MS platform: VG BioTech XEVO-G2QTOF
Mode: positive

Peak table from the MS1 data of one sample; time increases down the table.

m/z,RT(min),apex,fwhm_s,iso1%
312.118,3.51,2.9e2,5,-
402.072,3.51,1.9e2,3,-
154.990,3.51,1.7e2,7,-
195.064,3.51,1.3e2,2,-
110.019,3.52,3.8e2,2,-
514.122,3.52,1.6e2,2,-
193.122,3.52,1.6e2,6,-
624.279,3.52,1.5e2,4,-
750.321,3.52,7.6e2,4,-
128.950,3.52,2.7e2,4,-
734.323,3.52,2.5e2,6,-
293.107,3.52,1.9e2,4,-
111.022,3.53,2.9e2,5,-
707.184,3.53,2.3e2,9,-
447.140,3.53,2.1e2,2,-
822.309,3.54,1.6e2,4,-
199.989,3.54,1.5e2,4,-
191.084,3.54,1.4e2,2,-
102.013,3.54,2.0e2,8,-
133.100,3.54,1.6e2,10,-
490.115,3.54,1.5e2,9,-
608.293,3.58,3.1e2,5,31
181.051,3.58,2.4e2,4,-
585.233,3.58,4.5e2,2,35
259.081,3.58,3.2e2,4,-
963.249,3.58,2.7e2,7,46
97.028,3.58,2.0e2,6,-
465.184,3.58,1.7e2,6,-
178.057,3.58,1.3e2,5,-
131.087,3.60,3.0e2,4,-
127.040,3.60,2.3e2,2,-
493.210,3.60,2.2e2,3,-
169.087,3.60,1.9e2,5,-
183.100,3.60,1.4e2,7,-
492.214,3.61,6.9e2,2,-
513.140,3.61,5.5e2,3,-
514.134,3.61,1.7e2,4,-
622.283,3.61,1.3e2,4,-
360.106,3.62,2.7e2,3,-
255.196,3.62,2.1e2,2,-
131.083,3.62,2.0e2,5,-
121.067,3.62,1.7e2,8,-
149.098,3.62,1.5e2,3,-
361.101,3.62,1.4e2,6,-
141.054,3.62,1.3e2,3,-
585.250,3.62,1.3e2,2,-
484.181,3.63,4.0e2,3,-
128.952,3.63,2.6e2,9,-
343.084,3.63,2.2e2,3,-
130.008,3.63,2.1e2,14,-
112.018,3.63,1.6e2,6,-
145.099,3.63,1.3e2,3,-
240.159,3.63,6.8e2,4,-
640.289,3.63,2.2e2,3,-
186.958,3.63,1.8e2,10,-
343.090,3.63,1.8e2,4,-
592.295,3.63,1.4e2,3,-
377.124,3.64,5.6e2,3,-
384.221,3.64,4.3e2,3,-
237.182,3.64,2.7e2,2,-
435.230,3.64,2.6e2,4,-
117.091,3.64,1.3e2,3,-
377.116,3.64,3.5e2,3,-
111.021,3.64,3.0e2,16,-
476.194,3.64,2.9e2,3,-
381.230,3.65,6.0e2,3,13
314.141,3.65,5.3e2,3,-
330.131,3.65,3.9e2,3,-
141.090,3.65,3.2e2,4,-
381.215,3.65,2.9e2,2,-
826.336,3.65,1.5e2,3,-
515.132,3.65,1.5e2,3,-
128.947,3.66,1.8e2,2,-
626.306,3.66,1.8e2,3,-
199.990,3.66,1.4e2,5,-
544.211,3.66,1.3e2,3,-
195.067,3.67,4.5e2,3,-
163.111,3.67,4.3e2,4,-
202.164,3.67,2.4e2,3,-
182.985,3.67,2.0e2,6,-
316.166,3.67,1.9e2,3,-
220.183,3.67,1.7e2,3,-
542.204,3.67,1.7e2,3,-
158.003,3.67,5.0e2,5,-
734.341,3.67,3.2e2,5,-
237.186,3.67,1.9e2,2,-
500.234,3.67,1.7e2,2,-
223.098,3.68,2.0e2,3,-
624.289,3.68,1.7e2,6,-
293.102,3.69,4.7e2,5,-
477.300,3.69,4.2e2,4,-
172.099,3.69,1.7e2,5,-
203.184,3.69,1.4e2,6,-
463.233,3.69,4.2e2,3,-
470.084,3.69,3.9e2,4,-
285.135,3.69,3.9e2,4,-
135.116,3.69,3.4e2,4,-
503.195,3.69,3.4e2,4,-
228.066,3.69,2.8e2,4,-
197.080,3.69,2.5e2,4,-
181.123,3.69,2.4e2,14,-
369.118,3.69,2.3e2,5,-
411.319,3.69,2.3e2,4,-
141.962,3.69,1.7e2,4,-
436.152,3.69,1.7e2,7,-
471.089,3.73,3.9e2,4,-
267.159,3.73,3.1e2,4,-
205.089,3.73,2.1e2,14,-
588.264,3.73,1.8e2,3,-
701.313,3.73,1.7e2,5,-
499.249,3.73,1.7e2,6,-
427.325,3.73,1.6e2,5,-
153.090,3.73,1.3e2,7,-
519.196,3.74,5.8e2,4,-
427.309,3.74,1.7e2,4,-
543.230,3.75,7.1e2,8,-
202.123,3.75,3.8e2,3,-
595.200,3.75,2.6e2,7,-
852.293,3.76,4.3e2,8,36
626.373,3.76,4.3e2,8,-
933.279,3.76,3.5e2,7,-
119.086,3.76,2.2e2,4,-
217.070,3.78,6.6e2,6,-
659.266,3.78,6.3e2,4,-
209.117,3.78,6.2e2,11,-
245.138,3.78,5.9e2,4,-
205.085,3.78,4.3e2,7,-
193.046,3.78,4.2e2,9,-
503.094,3.78,4.0e2,6,-
155.106,3.78,3.8e2,7,-
414.165,3.78,3.6e2,8,-
109.027,3.78,3.6e2,8,-
73.029,3.78,3.4e2,5,-
185.116,3.78,1.3e2,8,-
827.330,3.80,6.6e2,4,-
85.028,3.80,6.5e2,6,-
223.057,3.80,5.9e2,4,-
359.169,3.80,5.3e2,4,-
149.096,3.80,2.2e2,8,-
442.258,3.80,2.0e2,4,-
887.351,3.80,1.7e2,8,-
381.226,3.81,5.9e2,6,-
419.150,3.81,3.7e2,8,-
197.118,3.81,3.7e2,11,-
449.098,3.81,2.4e2,8,-
339.113,3.85,2.8e2,7,-
622.276,3.86,2.1e2,10,-
195.067,3.86,2.0e2,10,-
93.070,3.86,1.7e2,5,-
447.142,3.86,1.5e2,6,-
207.101,3.87,7.1e2,6,-
501.281,3.87,7.0e2,6,-
189.090,3.87,4.9e2,7,-
163.035,3.87,3.3e2,14,-
112.018,3.87,1.3e2,9,-
467.226,3.89,6.9e2,5,-
583.225,3.89,5.6e2,4,-
463.327,3.89,4.3e2,6,-
371.206,3.89,3.3e2,5,-
423.202,3.89,2.1e2,9,-
145.054,3.89,2.0e2,8,-
1018.459,3.91,4.3e2,5,-
227.127,3.91,3.2e2,7,-
434.153,3.93,7.0e2,4,-
163.060,3.93,5.0e2,7,-
97.027,3.93,3.5e2,5,-
594.288,3.95,3.1e2,10,-
792.278,3.95,2.8e2,7,-
626.282,3.95,2.7e2,6,-
237.182,3.95,2.4e2,5,-
316.141,3.95,2.0e2,6,-
195.065,3.95,1.8e2,5,-
201.161,3.98,6.9e2,4,-
476.186,3.98,5.6e2,6,-
139.075,3.98,2.9e2,8,-
167.071,3.98,2.4e2,4,-
625.381,3.99,4.9e2,7,-
503.187,3.99,3.1e2,4,-
185.081,3.99,3.0e2,8,-
311.123,3.99,1.7e2,4,-
97.031,3.99,1.6e2,8,-
252.087,4.00,7.7e2,3,-
182.080,4.00,3.2e2,5,-
463.321,4.00,2.9e2,2,-
792.264,4.00,2.8e2,9,-
235.170,4.00,2.7e2,6,-
188.072,4.00,2.3e2,1,-
217.162,4.00,2.2e2,7,-
169.085,4.01,4.9e2,4,-
207.068,4.01,3.3e2,5,-
130.965,4.01,2.9e2,2,-
154.990,4.01,1.5e2,1,-
316.062,4.02,1.5e2,3,-
453.265,4.02,2.0e2,3,-
413.210,4.02,2.0e2,2,-
558.219,4.02,1.3e2,2,-
186.954,4.02,2.6e2,3,-
448.118,4.02,2.2e2,2,-
253.086,4.02,2.0e2,2,-
689.270,4.02,1.8e2,3,-
433.140,4.02,1.6e2,2,-
624.294,4.02,1.5e2,1,-
1105.101,4.02,1.4e2,2,-
459.308,4.03,6.6e2,2,-
448.126,4.03,2.9e2,2,-
182.985,4.03,2.9e2,4,-
121.065,4.03,2.0e2,1,-
619.338,4.03,1.7e2,2,-
1104.863,4.03,1.4e2,4,-
158.002,4.03,4.9e2,20,-
358.202,4.03,2.2e2,1,-
533.217,4.03,2.0e2,1,-
153.055,4.03,1.9e2,4,-
371.210,4.03,1.9e2,2,-
183.102,4.03,1.8e2,1,-
884.348,4.03,1.4e2,2,-
441.303,4.03,4.9e2,2,-
423.285,4.03,2.9e2,3,-
706.290,4.03,2.8e2,2,-
128.950,4.03,2.8e2,6,-
195.068,4.03,2.4e2,1,-
731.298,4.03,1.7e2,2,-
111.020,4.04,5.0e2,11,-
706.275,4.04,3.8e2,4,-
233.155,4.04,3.1e2,9,-
801.436,4.04,2.7e2,1,-
621.362,4.04,1.7e2,2,-
376.180,4.04,1.5e2,2,-
469.261,4.04,1.5e2,1,-
263.149,4.04,1.4e2,1,-
333.160,4.04,1.3e2,1,-
142.121,4.04,2.9e2,9,-
810.338,4.04,2.6e2,1,-
169.975,4.04,2.6e2,1,-
314.143,4.04,2.4e2,1,-
116.069,4.04,2.2e2,3,-
622.277,4.04,1.9e2,2,-
225.148,4.04,4.5e2,1,-
492.210,4.04,2.3e2,2,-
513.186,4.04,1.9e2,1,-
810.355,4.04,1.8e2,2,-
624.275,4.04,1.6e2,3,-
376.210,4.04,1.3e2,2,-
339.102,4.05,3.6e2,1,-
330.138,4.05,3.2e2,2,-
441.297,4.05,3.0e2,2,-
233.152,4.05,2.9e2,3,-
293.104,4.05,2.9e2,2,-
405.277,4.05,2.0e2,3,-
672.270,4.05,1.8e2,1,-
718.285,4.05,1.7e2,1,-
145.099,4.05,1.7e2,2,-
433.152,4.05,1.6e2,1,-
812.348,4.05,1.5e2,2,-
606.261,4.05,1.5e2,1,-
158.006,4.05,4.1e2,1,-
654.245,4.05,2.2e2,6,-
1104.611,4.05,1.7e2,2,-
460.317,4.05,1.6e2,1,-
224.163,4.05,1.5e2,7,-
639.371,4.05,1.6e2,2,-
502.292,4.05,1.5e2,3,-
157.999,4.06,3.3e2,2,-
186.958,4.06,2.1e2,9,-
167.107,4.06,1.8e2,4,-
376.189,4.06,1.5e2,3,-
626.298,4.06,1.3e2,4,-
182.191,4.06,6.5e2,4,-
752.345,4.06,4.4e2,3,-
492.196,4.06,3.0e2,7,-
542.210,4.06,1.4e2,2,-
251.179,4.06,4.0e2,6,-
110.018,4.06,3.0e2,1,-
654.258,4.06,2.5e2,6,-
465.102,4.07,6.5e2,5,-
251.174,4.07,3.8e2,8,-
333.148,4.07,3.3e2,7,-
754.348,4.07,2.6e2,5,-
191.144,4.07,2.2e2,5,-
466.100,4.07,2.1e2,2,-
583.222,4.07,2.0e2,5,-
453.251,4.07,1.8e2,10,-
498.258,4.07,1.6e2,6,-
271.206,4.08,7.4e2,5,-
394.322,4.08,5.9e2,5,-
123.115,4.08,3.9e2,5,-
269.185,4.08,3.3e2,6,-
486.234,4.08,2.3e2,5,-
1104.593,4.08,2.1e2,9,-
231.051,4.08,1.8e2,8,-
986.430,4.08,1.5e2,5,-
755.349,4.10,7.1e2,4,-
735.429,4.10,4.1e2,5,-
950.532,4.10,3.6e2,5,-
471.259,4.10,3.0e2,5,-
309.219,4.10,2.1e2,6,-
431.213,4.10,1.7e2,7,-
541.208,4.14,2.8e2,7,-
591.274,4.14,1.4e2,13,-
203.178,4.15,5.7e2,6,-
175.148,4.15,5.5e2,4,-
625.281,4.15,3.5e2,6,-
147.117,4.15,2.8e2,8,-
128.950,4.15,2.4e2,7,-
449.214,4.15,2.2e2,8,-
161.133,4.15,2.1e2,5,-
485.242,4.15,2.1e2,5,-
610.303,4.15,1.8e2,8,-
314.141,4.16,7.3e2,5,-
626.286,4.16,3.0e2,4,-
133.101,4.16,2.5e2,9,-
610.286,4.16,1.4e2,4,-
441.282,4.16,3.3e2,6,-
130.005,4.16,3.0e2,7,-
422.203,4.16,2.6e2,3,-
112.017,4.16,1.9e2,12,-
473.272,4.16,1.4e2,12,-
427.319,4.16,1.4e2,3,-
217.159,4.18,3.6e2,8,-
469.240,4.18,2.4e2,10,-
515.190,4.18,1.6e2,8,-
423.270,4.19,2.1e2,3,-
565.209,4.20,6.4e2,10,-
588.266,4.20,2.9e2,9,-
622.369,4.20,2.4e2,8,-
405.265,4.20,1.8e2,4,-
265.164,4.23,7.1e2,6,-
145.049,4.23,6.0e2,5,-
437.159,4.23,3.0e2,5,-
158.007,4.23,2.2e2,9,-
97.028,4.23,1.9e2,8,-
161.129,4.23,1.5e2,9,-
622.268,4.27,5.1e2,6,-
521.367,4.27,5.0e2,5,-
654.259,4.27,4.9e2,6,-
574.286,4.27,2.4e2,6,-
449.224,4.27,2.2e2,10,-
217.154,4.27,2.0e2,8,-
519.259,4.27,1.4e2,6,-
609.301,4.28,7.4e2,8,-
510.207,4.28,5.7e2,6,-
423.286,4.28,5.5e2,4,-
197.118,4.28,3.9e2,5,-
437.255,4.28,3.1e2,8,-
599.211,4.28,2.4e2,8,-
501.252,4.28,2.3e2,5,-
442.307,4.28,2.2e2,5,-
423.300,4.28,1.6e2,8,-
547.205,4.28,1.6e2,10,-
406.281,4.28,1.5e2,6,-
672.263,4.28,1.4e2,6,-
457.281,4.30,4.7e2,7,-
485.255,4.30,4.6e2,6,-
287.127,4.30,3.0e2,6,-
130.008,4.30,2.5e2,6,-
584.247,4.30,2.1e2,4,-
255.160,4.30,1.9e2,8,-
457.271,4.31,3.9e2,5,-
607.274,4.31,3.8e2,9,-
403.266,4.31,2.0e2,3,-
169.980,4.31,1.9e2,7,-
142.125,4.31,1.8e2,13,-
682.252,4.31,1.7e2,12,-
314.130,4.31,1.6e2,10,-
236.144,4.32,3.9e2,5,-
439.286,4.32,3.4e2,3,-
467.244,4.32,3.2e2,10,-
339.103,4.32,2.3e2,3,-
344.148,4.32,2.1e2,7,-
406.206,4.32,2.0e2,3,-
135.118,4.32,1.9e2,17,-
121.100,4.32,1.3e2,24,-
466.183,4.33,4.8e2,4,-
527.212,4.33,4.6e2,7,-
593.287,4.33,2.9e2,4,-
625.286,4.34,4.3e2,6,-
464.249,4.34,3.2e2,3,-
457.146,4.34,2.9e2,3,-
393.316,4.34,2.6e2,5,-
436.227,4.34,2.3e2,3,-
153.124,4.34,1.7e2,10,-
231.046,4.35,4.1e2,3,-
595.160,4.35,3.3e2,6,-
151.076,4.35,3.0e2,5,-
107.085,4.35,2.3e2,5,-
677.214,4.35,2.1e2,6,-
381.141,4.35,1.6e2,8,-
451.243,4.35,6.8e2,4,28
455.262,4.35,5.1e2,7,-
441.289,4.35,4.4e2,6,-
453.249,4.35,4.3e2,5,-
383.171,4.35,2.7e2,3,-
568.238,4.35,2.6e2,2,-
425.165,4.35,2.4e2,2,-
233.157,4.35,2.3e2,6,-
463.331,4.35,2.2e2,4,-
839.443,4.35,2.1e2,3,-
471.258,4.35,2.0e2,6,-
411.325,4.35,1.8e2,8,-
287.054,4.36,7.0e2,4,-
